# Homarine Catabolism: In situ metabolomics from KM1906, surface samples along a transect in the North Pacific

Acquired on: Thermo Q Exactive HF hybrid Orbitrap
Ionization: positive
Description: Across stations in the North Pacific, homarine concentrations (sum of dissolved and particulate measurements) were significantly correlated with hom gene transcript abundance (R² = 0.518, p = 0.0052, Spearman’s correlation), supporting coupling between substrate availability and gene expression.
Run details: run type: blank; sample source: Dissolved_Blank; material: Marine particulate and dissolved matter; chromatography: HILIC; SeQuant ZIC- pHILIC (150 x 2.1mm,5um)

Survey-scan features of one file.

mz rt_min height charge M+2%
354.994 11.83 2.4e4 - -
398.913 11.83 1.8e4 - -
252.144 11.83 1.7e4 - -
360.324 11.84 1.6e4 - -
76.040 11.86 4.8e4 - -
360.852 11.86 2.1e4 - -
172.097 11.86 1.6e4 - -
300.977 11.87 4.3e4 - -
375.887 11.87 3.1e4 - -
318.896 11.87 1.9e4 - -
212.936 11.87 1.8e4 - -
155.118 11.87 1.6e4 - -
278.995 11.89 3.2e4 - -
262.901 11.89 1.7e4 - -
338.870 11.90 3.9e4 - -
358.877 11.90 2.6e4 - -
396.395 11.90 1.6e4 - -
420.332 11.90 1.6e4 - -
321.914 11.90 1.6e4 - -
137.984 11.92 1.3e5 - -
294.973 11.92 5.2e4 - -
302.882 11.92 2.1e4 - -
392.961 11.92 2.0e4 - -
171.960 11.92 1.9e4 - -
201.033 11.92 1.7e4 - -
258.917 11.93 2.3e4 - -
220.926 11.93 2.1e4 - -
284.295 11.93 1.9e4 - -
300.885 11.95 1.0e5 - -
378.863 11.95 5.2e4 - -
314.886 11.95 2.6e4 - -
198.950 11.95 2.5e4 - -
390.965 11.95 2.0e4 - -
227.293 11.95 1.9e4 - -
259.951 11.95 1.9e4 - -
179.011 11.95 1.7e4 - -
163.033 11.95 1.7e4 - -
170.154 11.95 1.6e4 - -
122.007 11.97 5.9e4 - -
438.830 11.97 2.9e4 - -
